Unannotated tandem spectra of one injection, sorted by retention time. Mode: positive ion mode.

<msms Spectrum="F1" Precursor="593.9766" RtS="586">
<mz>593.979 591.486 591.423 587.100 565.504 563.407 541.602 497.406 482.139 447.313 430.302 429.311 391.193 389.255 369.385 347.173 311.347 227.212 224.183 209.087 127.152 117.095 109.107 100.118 86.107</mz>
<intensity>100 20 3 2 3 4 2 3 2 3 3 2 2 2 3 2 3 3 2 2 3 4 3 2 2</intensity>
</msms>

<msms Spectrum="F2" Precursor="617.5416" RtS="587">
<mz>568.479 565.508 563.400 554.468 553.468 545.388 505.357 489.358 487.344 467.398 431.312 430.304 429.300 373.276 371.258 369.388 331.224 311.342 309.293 269.295 253.300 233.185 197.235 175.141 141.168 127.153 125.136 117.096 115.080 111.122 97.105 85.105</mz>
<intensity>25 28 72 26 28 33 28 24 45 26 65 28 78 28 58 55 25 60 69 28 89 88 27 40 41 33 25 100 34 44 25 41</intensity>
</msms>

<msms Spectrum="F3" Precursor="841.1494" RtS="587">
<mz>839.615 838.737 838.678 837.675 795.566 717.539 675.494 619.469 503.381 485.360 429.303 371.259 369.278 313.212 311.231 291.233 289.247 243.188 233.183 231.204 215.175 214.164 185.139 175.139 174.163 173.161 117.096 115.116</mz>
<intensity>8 9 9 8 8 9 8 8 12 9 24 12 9 8 9 10 11 11 35 51 12 11 9 26 21 100 37 41</intensity>
</msms>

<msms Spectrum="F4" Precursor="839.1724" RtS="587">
<mz>837.624 836.605 503.380 487.348 485.363 445.330 430.297 429.300 371.256 369.276 347.300 311.307 307.262 291.230 272.204 255.164 249.218 234.190 233.185 232.210 231.204 214.162 185.141 176.145 175.140 174.163 173.161 159.145 157.130 117.096 115.117 115.081 99.084</mz>
<intensity>8 6 7 9 9 7 7 8 21 7 7 13 10 7 7 6 6 7 31 7 44 15 7 6 21 9 100 6 13 21 34 6 6</intensity>
</msms>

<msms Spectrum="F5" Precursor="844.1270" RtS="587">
<mz>844.130 842.155 841.655 840.644 717.540 659.495 617.460 543.411 533.345 503.375 487.350 485.368 445.336 429.300 427.321 387.292 371.256 369.279 347.295 233.185 231.206 214.165 185.144 174.164 173.161 117.095 115.115 99.084</mz>
<intensity>100 2 5 2 3 2 2 3 2 3 2 3 2 5 5 3 4 3 4 3 18 7 3 6 16 4 11 4</intensity>
</msms>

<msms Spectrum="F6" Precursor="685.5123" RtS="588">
<mz>683.514 681.481 680.488 679.490 622.453 621.452 619.427 617.535 574.907 563.396 554.399 525.875 525.370 505.356 503.338 467.330 448.316 447.310 438.804 438.308 409.282 403.262 390.270 389.267 372.257 371.258 331.229 313.216 255.168 233.183 175.144 157.128 117.097 93.077</mz>
<intensity>42 30 38 100 48 67 35 42 33 31 33 32 33 52 31 39 46 80 32 59 44 37 45 96 30 38 31 29 48 49 41 36 56 34</intensity>
</msms>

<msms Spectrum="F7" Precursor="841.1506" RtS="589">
<mz>841.150 838.680 601.455 545.395 503.376 487.347 485.368 445.332 429.299 427.321 387.289 371.257 369.278 347.292 311.234 290.252 289.249 269.257 255.167 243.189 233.185 231.205 214.164 185.141 175.140 174.164 173.161 159.147 157.129 117.097 115.117</mz>
<intensity>5 6 6 6 7 9 6 7 12 6 8 10 6 9 5 5 17 6 6 8 21 26 16 8 16 10 100 5 5 18 28</intensity>
</msms>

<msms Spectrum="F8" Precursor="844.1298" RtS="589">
<mz>844.130 841.652 659.503 603.433 561.425 543.408 504.383 488.341 486.370 445.332 430.300 429.300 427.318 387.286 371.259 370.279 369.276 347.295 311.233 289.251 255.167 243.188 232.208 231.205 214.165 185.141 174.165 173.161 117.096 115.117</mz>
<intensity>100 4 2 2 2 2 2 2 2 3 2 6 2 2 3 2 4 2 2 2 3 3 2 10 5 3 3 16 4 6</intensity>
</msms>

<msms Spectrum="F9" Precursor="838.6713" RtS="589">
<mz>838.670 679.491 659.498 601.452 543.412 488.346 487.345 485.366 445.332 429.302 427.322 371.257 369.276 347.293 313.212 311.306 311.236 307.259 290.253 289.248 269.258 249.218 243.188 234.188 233.185 232.208 231.205 214.166 185.143 175.141 174.164 173.161 157.128 118.100 117.096 115.116</mz>
<intensity>9 6 6 8 8 7 6 6 7 8 5 9 8 12 10 6 6 5 6 16 7 5 7 8 26 6 40 5 7 19 16 100 7 5 48 35</intensity>
</msms>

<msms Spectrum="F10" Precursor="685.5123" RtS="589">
<mz>683.559 682.560 680.488 679.491 622.446 621.441 589.380 563.400 525.880 505.356 496.855 496.350 467.328 447.312 438.811 438.309 410.296 409.282 401.247 389.265 380.266 350.238 345.216 331.224 313.204 251.137 233.185 175.141 157.127 117.096 107.088 87.048</mz>
<intensity>41 33 46 61 34 81 30 36 41 94 35 49 73 89 40 64 30 38 33 82 44 32 52 44 31 30 57 43 37 100 29 30</intensity>
</msms>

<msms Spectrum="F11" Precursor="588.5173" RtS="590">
<mz>585.521 565.514 565.405 563.398 553.468 506.354 505.350 481.407 447.313 429.298 389.262 373.268 371.255 315.224 311.343 284.276 283.274 263.174 233.190 197.237 117.095 113.139 111.121 99.121 97.105 85.103</mz>
<intensity>19 24 21 78 23 22 24 21 35 23 20 45 35 23 20 27 100 22 22 19 35 18 23 21 37 37</intensity>
</msms>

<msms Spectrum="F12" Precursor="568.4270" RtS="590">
<mz>565.308 563.397 430.303 429.304 427.316 408.295 371.264 369.275 347.291 313.214 311.338 310.321 282.288 255.170 231.207 197.122 173.161 115.116</mz>
<intensity>46 76 59 90 46 50 70 70 54 61 54 48 65 48 51 64 100 64</intensity>
</msms>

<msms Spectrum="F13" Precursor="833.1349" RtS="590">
<mz>831.626 830.691 829.652 673.546 601.457 543.412 518.393 503.382 487.343 445.293 443.315 443.210 429.301 387.257 372.256 371.749 369.279 347.289 311.233 307.275 255.167 249.217 233.188 232.204 231.205 223.101 175.142 174.162 173.161 165.094 157.133 141.096 118.096 117.094 115.116 111.085</mz>
<intensity>33 16 15 11 20 12 9 9 14 10 11 9 39 12 10 10 14 14 15 29 11 12 10 13 18 11 33 24 100 16 11 10 10 19 43 15</intensity>
</msms>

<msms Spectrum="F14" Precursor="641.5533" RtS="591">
<mz>641.555 639.513 639.425 638.547 624.491 605.498 535.445 465.291 438.785 431.297 425.188 369.196 365.221 346.213 344.988 333.217 331.204 328.258 327.208 327.147 312.317 299.169 284.268 283.983 283.276 282.824 269.256 255.930 237.115 226.039 195.104 189.987 175.092 157.109 137.100 89.063</mz>
<intensity>100 1 1 1 1 1 1 1 1 1 1 1 1 1 1 1 1 1 1 1 1 1 1 1 2 1 1 1 1 1 1 1 1 1 1 1</intensity>
</msms>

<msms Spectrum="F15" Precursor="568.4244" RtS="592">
<mz>563.396 554.886 524.388 505.343 488.350 445.326 429.297 409.295 408.292 371.253 369.271 329.273 313.207 311.229 282.294 255.162 173.158 117.097 115.116</mz>
<intensity>65 45 48 62 64 47 53 46 50 75 50 50 49 65 79 46 99 100 53</intensity>
</msms>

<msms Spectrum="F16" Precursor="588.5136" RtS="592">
<mz>583.469 567.479 565.499 563.397 553.472 539.442 509.446 505.351 487.340 481.398 447.306 431.311 430.299 429.295 427.430 390.268 373.269 371.252 369.383 311.344 283.273 273.178 253.296 183.220 155.185 117.098 115.079 85.105</mz>
<intensity>26 26 27 100 40 49 27 54 61 44 28 72 31 36 28 27 26 50 35 34 56 27 39 46 29 27 30 45</intensity>
</msms>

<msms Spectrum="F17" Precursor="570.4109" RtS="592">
<mz>570.411 563.401 545.388 505.350 503.370 495.353 446.316 445.327 429.294 408.292 371.251 370.278 329.241 329.177 311.228 173.157</mz>
<intensity>100 8 9 6 7 7 5 7 8 7 14 6 6 5 7 14</intensity>
</msms>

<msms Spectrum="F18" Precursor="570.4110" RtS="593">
<mz>570.411 563.391 503.371 496.340 430.304 429.293 427.322 389.261 388.279 371.255 369.274 313.206 231.202 175.138 173.159</mz>
<intensity>100 4 3 4 5 8 5 4 3 8 5 5 7 4 7</intensity>
</msms>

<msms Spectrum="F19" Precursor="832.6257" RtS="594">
<mz>832.621 830.616 829.626 678.488 660.490 487.332 430.296 429.300 427.319 423.349 396.262 387.283 371.255 369.272 365.209 313.207 311.301 311.228 307.273 255.159 249.221 234.183 233.180 232.209 231.202 205.124 175.139 174.164 173.159 157.127 149.101 117.093 115.115 115.079 101.104 79.075</mz>
<intensity>9 13 12 11 9 13 14 20 13 12 9 15 26 9 11 9 14 15 38 16 10 10 28 11 28 12 19 29 100 11 11 29 42 14 9 9</intensity>
</msms>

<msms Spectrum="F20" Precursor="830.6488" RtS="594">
<mz>830.659 828.637 827.633 827.573 792.571 677.487 675.473 659.489 659.451 544.398 543.395 540.451 487.340 486.324 445.334 429.296 427.312 411.354 313.206 311.228 307.272 289.244 234.180 233.185 231.203 214.169 191.171 185.140 175.137 174.161 173.159 124.094 118.101 117.095 115.114 102.885</mz>
<intensity>13 14 15 10 10 10 10 18 9 11 12 12 12 11 8 19 9 10 11 8 16 13 9 17 27 9 12 15 39 21 100 9 9 49 70 8</intensity>
</msms>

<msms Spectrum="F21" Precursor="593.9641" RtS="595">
<mz>593.963 565.492 564.392 563.385 525.423 506.349 505.349 487.340 447.300 431.304 429.291 371.250 369.379 312.344 311.340 234.181 215.131 115.079 85.105</mz>
<intensity>100 1 2 3 1 1 1 1 1 1 1 1 1 1 1 1 1 1 1</intensity>
</msms>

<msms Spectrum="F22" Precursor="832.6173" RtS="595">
<mz>830.663 830.585 830.086 829.627 829.586 617.427 603.424 561.404 546.368 488.326 447.351 445.319 429.289 427.309 407.306 372.252 369.274 320.158 313.206 311.303 311.229 291.218 290.245 289.248 261.209 235.197 233.182 231.203 218.929 175.133 174.161 173.157 159.138 117.093 115.113 101.097</mz>
<intensity>10 12 8 14 12 9 8 9 8 8 9 8 13 14 8 18 12 8 9 10 9 9 9 10 9 8 12 15 12 18 11 100 8 21 44 9</intensity>
</msms>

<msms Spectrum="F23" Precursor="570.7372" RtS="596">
<mz>570.737 563.386 555.390 543.396 485.357 387.280 371.242 369.265 311.224 231.195 173.156</mz>
<intensity>100 7 7 6 10 7 8 8 8 6 21</intensity>
</msms>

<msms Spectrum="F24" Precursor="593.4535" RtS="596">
<mz>593.453 564.389 563.379 505.341 487.330 447.297 432.305 431.296 430.289 429.286 389.252 373.258 371.244 369.377 311.332 253.288 97.103 85.102</mz>
<intensity>100 1 2 1 1 1 1 1 1 1 1 1 1 1 1 1 1 1</intensity>
</msms>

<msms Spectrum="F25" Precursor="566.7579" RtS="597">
<mz>564.956 564.431 563.379 553.389 552.375 506.327 503.373 399.768 389.253 387.275 369.262 283.280 282.279 255.063 232.201 226.952 184.894 173.155 158.963 90.978</mz>
<intensity>26 53 75 26 30 30 28 26 26 32 41 38 36 29 26 100 45 100 79 45</intensity>
</msms>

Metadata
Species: Homo sapiens
MS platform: maXis
Study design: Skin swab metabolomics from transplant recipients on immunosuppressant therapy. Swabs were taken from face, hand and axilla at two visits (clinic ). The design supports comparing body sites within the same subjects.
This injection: method: reverse phase C18, ESI positive, maXis Impact HD; material: hand skin swab; time: lab visit; side: Right; extract: methanol 100%; clinical group: transplant recipients, chronic illness; treatment: immunosuppressant therapy after organ transplant
Title: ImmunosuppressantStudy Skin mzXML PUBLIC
